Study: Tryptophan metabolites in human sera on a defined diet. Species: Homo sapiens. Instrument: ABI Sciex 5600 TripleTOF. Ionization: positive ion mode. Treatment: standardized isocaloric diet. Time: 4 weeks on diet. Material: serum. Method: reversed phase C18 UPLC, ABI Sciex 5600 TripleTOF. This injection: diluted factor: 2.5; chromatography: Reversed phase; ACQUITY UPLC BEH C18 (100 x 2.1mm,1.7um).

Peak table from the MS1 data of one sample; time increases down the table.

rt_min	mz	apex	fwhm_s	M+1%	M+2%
15.14	343.325	1.9e2	34	-	-
15.14	457.877	1.8e2	7	-	-
15.14	403.322	1.6e2	39	-	-
15.18	407.287	2.9e2	11	-	-
15.18	470.683	2.1e2	18	64	-
15.18	449.361	2.0e2	14	51	-
15.18	468.902	1.5e2	14	-	-
15.18	463.355	1.3e2	18	-	-
15.18	429.384	1.1e2	21	-	-
15.18	439.341	1.1e2	32	-	-
15.18	329.259	9.5e1	18	-	-
15.22	107.094	7.8e2	9	-	-
15.22	137.108	5.8e2	9	-	-
15.22	91.061	3.9e2	11	-	-
15.22	81.076	3.9e2	11	-	-
15.22	111.089	3.3e2	9	-	-
15.22	385.371	1.6e2	18	-	-
15.22	400.315	1.0e2	39	-	-
15.22	94.073	8.7e1	39	-	-
15.22	74.065	5.8e1	39	-	-
15.22	425.370	5.2e1	16	-	-
15.26	284.289	8.0e2	9	-	-
15.26	152.121	7.8e2	7	-	-
15.26	368.260	7.4e2	14	-	-
15.26	294.275	5.0e2	7	-	-
15.26	383.324	4.0e2	9	-	-
15.26	237.246	3.3e2	7	-	-
15.26	280.194	8.4e1	21	-	-
15.26	435.353	8.3e1	21	-	-
15.30	451.356	3.0e2	14	-	-
15.30	433.347	1.3e2	21	-	-
15.30	385.392	6.7e1	21	-	-
15.33	324.326	6.6e2	9	20	-
15.33	309.365	5.7e2	16	-	-
15.33	332.330	5.5e2	9	-	-
15.33	333.317	4.6e2	14	-	-
15.33	346.310	3.8e2	11	-	-
15.33	321.276	3.8e2	14	-	-
15.33	410.307	3.6e2	12	-	-
15.33	227.224	2.2e2	11	-	-
15.33	249.212	9.3e1	16	-	-
15.33	361.315	8.2e1	18	-	-
15.33	270.309	7.0e1	46	-	-
15.33	279.123	6.8e1	14	-	-
15.33	407.390	5.6e1	25	-	-
15.37	411.312	5.7e2	90	-	-
15.37	275.303	5.4e2	12	-	-
15.37	473.419	4.9e2	14	-	-
15.37	415.326	4.6e2	14	-	-
15.37	469.442	4.5e2	12	-	-
15.37	117.079	3.8e2	12	-	-
15.37	226.204	3.0e2	14	-	-
15.37	438.343	2.7e2	9	-	-
15.37	361.208	2.6e2	12	-	-
15.37	470.442	2.4e2	7	-	-
15.37	356.335	2.3e2	18	-	-
15.37	327.255	2.1e2	7	-	-
15.37	315.792	1.8e2	9	-	-
15.37	337.204	1.6e2	16	-	-
15.37	438.839	1.5e2	9	-	-
15.37	251.227	1.2e2	9	-	-
15.37	433.427	1.1e2	16	-	-
15.37	255.224	1.1e2	25	-	-
15.37	164.159	1.1e2	30	-	-
15.37	404.370	6.8e1	23	-	-
15.41	158.132	6.9e2	14	-	-
15.41	95.093	6.2e2	12	-	-
15.41	180.117	3.9e2	12	-	-
15.41	315.290	2.7e2	16	-	-
15.41	241.277	1.2e2	53	-	-
15.45	242.274	4.8e2	11	-	-
15.45	223.192	2.1e2	14	-	-
15.45	283.204	6.8e1	9	-	-
15.49	221.175	8.7e1	46	-	-
15.53	489.411	4.4e2	23	-	-
15.53	403.400	2.1e2	25	-	-
15.53	381.334	1.0e2	23	-	-
15.60	473.399	8.0e2	14	33	-
15.60	429.367	7.3e2	11	27	-
15.60	385.335	5.9e2	11	-	-
15.60	435.324	2.7e2	14	-	-
15.60	400.322	2.1e2	30	-	-
15.60	488.379	1.9e2	23	-	-
15.60	300.177	1.2e2	25	-	-
15.60	490.404	1.0e2	18	-	-
15.60	455.400	6.0e1	21	-	-
15.60	336.168	5.5e1	25	-	-
15.64	213.207	7.2e2	18	-	-
15.64	185.172	6.5e2	14	-	-
15.64	227.224	5.7e2	21	-	-
15.64	467.351	5.0e2	9	43	-
15.64	157.137	3.8e2	14	-	-
15.64	181.177	3.4e2	21	-	-
15.64	228.221	2.9e2	25	-	-
15.64	366.302	2.8e2	9	-	-
15.64	153.141	2.7e2	18	-	-
15.64	209.211	2.7e2	16	-	-
15.64	177.181	2.6e2	14	-	-
15.64	149.146	2.4e2	23	-	-
15.64	191.198	2.3e2	16	-	-
15.64	468.443	2.3e2	9	-	-
15.64	321.245	1.8e2	16	-	-
15.64	125.106	1.8e2	46	-	-
15.64	113.142	1.7e2	23	-	-
15.64	382.247	1.6e2	14	-	-
15.64	141.176	1.4e2	16	-	-
15.64	115.085	1.4e2	14	-	-
15.64	395.262	1.2e2	12	-	-
15.64	85.107	1.0e2	12	-	-
15.64	373.314	1.0e2	32	-	-
15.64	328.266	9.0e1	18	-	-
15.64	167.050	7.8e1	64	-	-
15.64	211.189	7.1e1	21	-	-
15.64	107.094	6.9e1	21	-	-
15.68	427.355	6.7e2	30	34	-
15.68	171.154	4.8e2	14	-	-
15.68	380.253	3.5e2	16	-	-
15.68	367.337	2.9e2	21	-	-
15.68	451.417	2.2e2	12	-	-
15.68	129.102	1.8e2	14	-	-
15.68	471.395	1.4e2	16	-	-
15.68	495.446	1.4e2	21	-	-
15.68	463.391	1.4e2	21	-	-
15.68	155.194	1.2e2	16	-	-
15.68	383.251	1.1e2	14	-	-
15.68	364.346	7.4e1	16	-	-
15.72	495.185	7.3e2	16	-	-
15.72	308.329	6.8e2	16	-	-
15.72	199.189	6.3e2	18	-	-
15.72	67.033	5.3e2	53	-	-
15.72	389.309	3.1e2	9	-	-
15.72	331.301	2.9e2	9	-	-
15.72	167.159	2.9e2	14	-	-
15.72	214.204	2.8e2	18	-	-
15.72	305.278	2.8e2	21	-	-
15.72	199.224	1.6e2	14	-	-
15.72	223.229	1.3e2	14	-	-
15.72	424.326	1.2e2	18	-	-
15.72	354.224	1.0e2	18	-	-
15.72	205.216	9.9e1	14	-	-
15.72	188.073	7.9e1	103	-	-
15.72	97.072	7.6e1	32	-	-
15.76	327.261	3.4e2	21	-	-
15.76	339.221	3.2e2	21	23	62
15.76	487.357	3.1e2	18	-	-
15.76	195.193	3.0e2	18	-	-
15.76	143.119	3.0e2	18	-	-
15.76	297.311	2.5e2	30	-	-
15.76	385.341	2.4e2	16	-	-
15.76	477.374	2.3e2	18	-	-
15.76	377.363	2.3e2	18	-	-
15.76	245.087	2.2e2	9	-	-
15.76	135.128	2.1e2	21	-	-
15.76	283.205	2.0e2	18	-	-
15.76	445.417	1.5e2	25	-	-
15.76	381.257	1.5e2	12	-	-
15.76	450.421	1.5e2	28	-	-
15.76	123.127	1.5e2	37	-	-
15.76	342.818	1.4e2	21	-	-
15.76	235.193	1.1e2	30	-	-
15.76	391.830	8.7e1	30	-	-
15.76	97.110	8.3e1	23	-	-
15.76	327.291	7.3e1	14	-	-
15.79	491.428	7.3e2	16	46	-
15.79	336.364	5.3e2	11	-	-
15.79	52.021	3.1e2	53	-	-
15.79	165.180	2.5e2	39	-	-
15.79	175.166	1.0e2	18	-	-
15.79	136.074	9.8e1	131	-	-
15.79	293.168	8.8e1	28	-	-
15.79	171.117	8.1e1	25	-	-
15.79	430.429	6.9e1	30	-	-
15.79	147.129	5.8e1	14	-	-
15.79	84.003	5.8e1	53	-	-
15.87	409.341	4.2e2	25	-	-
15.87	108.089	3.7e2	83	-	-
15.87	341.306	3.4e2	11	-	-
15.87	297.274	2.9e2	16	-	-
15.87	342.318	2.5e2	34	-	-
15.87	489.380	1.5e2	23	-	-
15.87	337.274	1.3e2	14	-	-
15.87	115.974	7.5e1	18	-	-
15.91	467.360	7.5e2	18	-	-
15.91	424.321	2.2e2	28	-	-
15.91	393.380	2.0e2	28	-	-
15.91	285.310	1.9e2	23	-	-
15.91	420.367	1.6e2	30	-	-
15.91	295.183	1.2e2	14	-	-
15.95	136.124	2.0e2	83	-	-
15.95	425.327	1.9e2	44	-	-
15.95	185.134	8.9e1	32	-	-
15.95	54.035	8.9e1	14	-	-
15.95	419.798	7.4e1	28	-	-
15.95	57.056	7.1e1	62	-	-
15.95	92.044	6.7e1	74	-	-
15.95	100.084	5.4e1	28	-	-
15.99	313.175	1.1e2	23	-	-
15.99	307.295	8.7e1	25	-	-
15.99	235.230	8.4e1	12	-	-
15.99	217.217	7.3e1	21	-	-
